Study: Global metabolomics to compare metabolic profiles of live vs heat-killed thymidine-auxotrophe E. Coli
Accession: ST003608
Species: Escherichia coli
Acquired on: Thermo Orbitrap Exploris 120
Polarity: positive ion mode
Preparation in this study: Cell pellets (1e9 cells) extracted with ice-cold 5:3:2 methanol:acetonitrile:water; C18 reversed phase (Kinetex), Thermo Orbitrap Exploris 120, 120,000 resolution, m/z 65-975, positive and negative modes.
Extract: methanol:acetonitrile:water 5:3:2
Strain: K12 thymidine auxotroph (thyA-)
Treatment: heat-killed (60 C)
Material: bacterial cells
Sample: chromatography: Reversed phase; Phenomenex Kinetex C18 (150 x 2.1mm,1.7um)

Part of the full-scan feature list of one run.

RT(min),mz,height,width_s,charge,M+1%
2.34,97.514,5.9e4,6,-,-
2.34,255.232,3.9e4,3,-,-
2.34,261.131,3.6e4,3,-,-
2.34,510.213,7.5e4,4,-,-
2.34,431.392,5.4e4,4,-,-
2.34,118.528,5.0e4,8,-,-
2.34,621.419,3.0e5,2,1,33
2.34,566.244,2.0e5,7,1,25
2.34,221.154,1.1e5,1,-,-
2.34,573.907,8.6e4,3,2,58
2.34,68.496,7.8e4,1,-,-
2.34,166.134,6.8e4,11,-,-
2.34,247.167,5.4e4,1,-,-
2.34,383.204,4.5e4,2,-,-
2.34,119.014,4.3e4,7,-,-
2.34,194.118,4.2e4,6,-,-
2.35,577.392,3.6e5,2,1,30
2.35,137.082,1.2e5,2,-,-
2.35,400.306,4.6e4,1,-,-
2.35,208.119,4.6e4,3,-,-
2.35,430.389,2.2e5,4,-,-
2.35,939.596,1.8e5,4,1,71
2.35,634.232,9.0e4,9,-,-
2.35,934.641,9.0e4,4,1,58
2.35,556.216,7.4e4,10,-,-
2.35,356.280,7.1e4,2,-,-
2.35,361.235,6.7e4,1,-,-
2.35,214.141,5.5e4,6,-,-
2.35,133.033,5.3e4,12,-,-
2.35,526.279,4.7e4,4,-,-
2.35,70.048,4.4e4,2,-,-
2.35,114.092,4.0e4,8,-,-
2.36,524.273,9.4e5,8,-,-
2.36,533.366,4.6e5,1,1,22
2.36,592.260,1.9e5,6,-,-
2.36,140.118,1.7e5,2,-,-
2.36,348.253,1.7e5,2,-,-
2.36,169.145,1.5e5,2,-,-
2.36,150.103,1.2e5,2,-,-
2.36,196.156,1.0e5,2,-,-
2.36,546.289,8.5e4,2,-,-
2.36,125.107,8.2e4,3,-,-
2.36,551.242,6.2e4,3,-,-
2.36,189.113,5.6e4,7,-,-
2.36,88.509,4.8e4,5,-,-
2.36,370.331,4.8e4,3,-,-
2.36,210.171,4.7e4,3,-,-
2.36,693.615,4.0e4,6,-,-
2.36,204.175,3.7e4,5,-,-
2.36,126.103,7.3e5,2,-,-
2.36,128.118,6.2e5,2,-,-
2.36,87.092,4.3e5,1,-,-
2.36,175.098,1.2e5,3,-,-
2.36,139.098,8.4e4,13,-,-
2.36,96.068,7.5e4,12,-,-
2.36,534.228,6.5e4,8,-,-
2.36,602.216,6.0e4,6,-,-
2.36,280.097,5.3e4,7,-,-
2.36,195.160,5.1e4,5,-,-
2.36,119.082,5.0e4,3,-,-
2.36,154.117,4.8e4,2,-,-
2.36,112.112,3.8e4,1,-,-
2.37,489.340,3.9e5,2,1,26
2.37,116.082,4.8e4,9,-,-
2.37,84.064,4.7e4,3,-,-
2.37,445.314,5.3e5,2,1,26
2.37,279.159,3.7e5,2,1,19
2.37,549.416,2.2e5,3,1,25
2.37,392.314,1.4e5,3,1,29
2.37,149.023,1.3e5,2,-,-
2.37,551.894,9.6e4,2,2,64
2.37,462.298,9.1e4,4,-,-
2.37,582.231,7.8e4,7,-,-
2.37,593.264,6.1e4,8,-,-
2.37,423.332,4.0e4,1,-,-
2.37,195.993,4.0e4,7,-,-
2.37,723.587,3.4e4,5,-,-
2.38,396.332,7.8e5,1,1,20
2.38,401.287,4.7e5,2,1,29
2.38,141.959,1.6e5,23,-,-
2.38,394.329,6.1e4,1,-,-
2.38,320.256,5.5e4,4,-,-
2.38,172.115,3.9e4,4,-,-
2.38,352.306,4.3e5,2,1,22
2.38,357.261,3.3e5,2,1,24
2.38,651.318,3.2e5,2,1,35
2.38,335.279,1.9e5,1,-,-
2.38,636.460,1.4e5,11,-,-
2.38,379.305,6.8e4,2,-,-
2.38,384.266,5.0e4,1,-,-
2.38,298.274,4.2e4,4,-,-
2.38,206.167,4.0e4,2,-,-
2.38,313.235,3.6e5,2,1,19
2.38,308.280,2.6e5,2,1,20
2.38,291.253,2.3e5,2,1,20
2.38,525.276,2.2e5,8,-,-
2.38,339.208,1.6e5,2,-,-
2.38,660.248,1.0e5,6,-,-
2.38,336.311,8.3e4,2,-,-
2.38,269.209,6.9e4,2,-,-
2.38,361.190,6.0e4,2,-,-
2.38,189.113,5.4e4,28,-,-
2.39,523.267,1.4e5,2,-,-
2.39,549.918,1.2e5,3,-,-
2.39,333.146,1.1e5,2,-,-
2.39,126.066,4.1e4,7,-,-
2.39,311.164,3.5e4,4,-,-
2.39,239.175,3.5e4,3,-,-
2.39,750.553,3.4e4,3,-,-
2.39,112.520,1.5e5,4,-,-
2.39,308.295,5.2e4,3,-,-
2.39,155.118,4.3e4,3,-,-
2.39,474.259,4.2e4,5,-,-
2.39,100.063,4.1e4,2,-,-
2.39,772.275,3.8e4,2,-,-
2.40,272.258,8.1e4,1,-,-
2.40,493.257,5.3e4,2,-,-
2.40,348.287,5.1e4,3,-,-
2.40,428.374,4.1e4,5,-,-
2.40,728.235,3.8e4,4,-,-
2.40,180.990,3.7e4,8,-,-
2.40,390.284,3.4e4,2,-,-
2.40,321.166,3.4e4,2,-,-
2.40,627.329,1.7e5,2,1,38
2.40,622.374,1.0e5,2,-,-
2.40,360.363,8.1e4,5,-,-
2.40,643.588,6.0e4,25,-,-
2.40,702.507,3.9e4,5,-,-
2.40,230.140,3.9e4,3,-,-
2.41,527.403,1.6e5,3,2,52
2.41,529.881,6.6e4,3,2,51
2.41,650.405,5.2e4,1,-,-
2.41,164.118,4.4e4,7,-,-
2.41,725.594,4.4e4,5,-,-
2.41,647.486,3.3e4,2,-,-
2.41,119.528,3.4e4,2,-,-
2.42,338.342,5.1e5,3,1,24
2.42,457.295,5.3e4,2,-,-
2.42,786.616,5.0e4,18,-,-
2.43,532.270,8.2e5,2,1,34
2.43,527.183,4.8e5,2,1,42
2.43,619.302,3.5e5,2,1,37
2.43,520.270,2.2e5,2,1,31
2.43,110.522,2.0e5,5,-,-
2.43,112.520,1.7e5,4,-,-
2.43,550.280,1.7e5,2,-,-
2.43,629.335,1.3e5,2,-,-
2.43,589.291,1.0e5,2,-,-
2.43,591.307,8.2e4,2,-,-
2.43,766.535,5.5e4,5,1,53
2.43,222.171,4.8e4,4,-,-
2.43,536.265,4.7e4,2,-,-
2.43,576.296,4.0e4,1,-,-
2.43,772.689,4.0e4,3,-,-
2.43,754.599,3.8e4,14,-,-
2.43,369.170,6.0e5,2,1,26
2.43,182.985,5.3e5,24,1,9
2.43,249.112,2.3e5,2,-,-
2.43,562.316,2.2e5,2,1,38
2.43,573.296,1.8e5,2,1,42
2.43,546.285,1.6e5,1,-,-
2.43,383.149,1.4e5,2,-,-
2.43,614.323,1.4e5,2,1,34
2.43,547.279,1.2e5,2,-,-
2.43,105.069,1.2e5,2,-,-
2.43,293.102,1.1e5,1,-,-
2.43,601.291,1.1e5,2,1,36
2.43,616.339,8.3e4,2,-,-
2.43,757.609,7.1e4,22,-,-
2.43,722.506,6.0e4,1,-,-
2.43,768.675,5.5e4,39,-,-
2.43,618.379,5.5e4,1,-,-
2.43,159.969,4.9e4,16,-,-
2.43,571.281,4.4e4,1,-,-
2.43,242.926,3.7e4,5,-,-
2.43,781.597,3.6e4,11,-,-
2.43,404.236,3.4e4,7,-,-
2.44,575.312,1.7e5,2,-,-
2.44,175.098,8.3e4,3,-,-
2.44,641.334,5.7e4,2,-,-
2.44,119.082,5.1e4,4,-,-
2.44,99.014,4.5e4,9,-,-
2.44,108.518,4.4e4,2,-,-
2.44,70.048,3.9e4,3,-,-
2.44,666.604,3.8e4,11,-,-
2.44,544.301,3.3e4,3,-,-
2.44,634.453,1.6e5,2,1,32
2.44,505.390,1.2e5,4,2,73
2.44,522.319,1.1e5,3,1,37
2.44,784.608,1.0e5,15,-,-
2.44,678.480,9.9e4,2,-,-
2.44,685.461,8.3e4,12,-,-
2.44,782.601,8.3e4,22,1,64
2.44,600.307,7.1e4,2,-,-
2.44,717.456,7.0e4,2,-,-
2.44,507.867,6.5e4,3,2,76
2.44,182.140,5.0e4,2,-,-
2.44,164.101,4.9e4,6,-,-
2.44,195.160,4.3e4,4,-,-
2.44,193.108,3.7e4,5,-,-
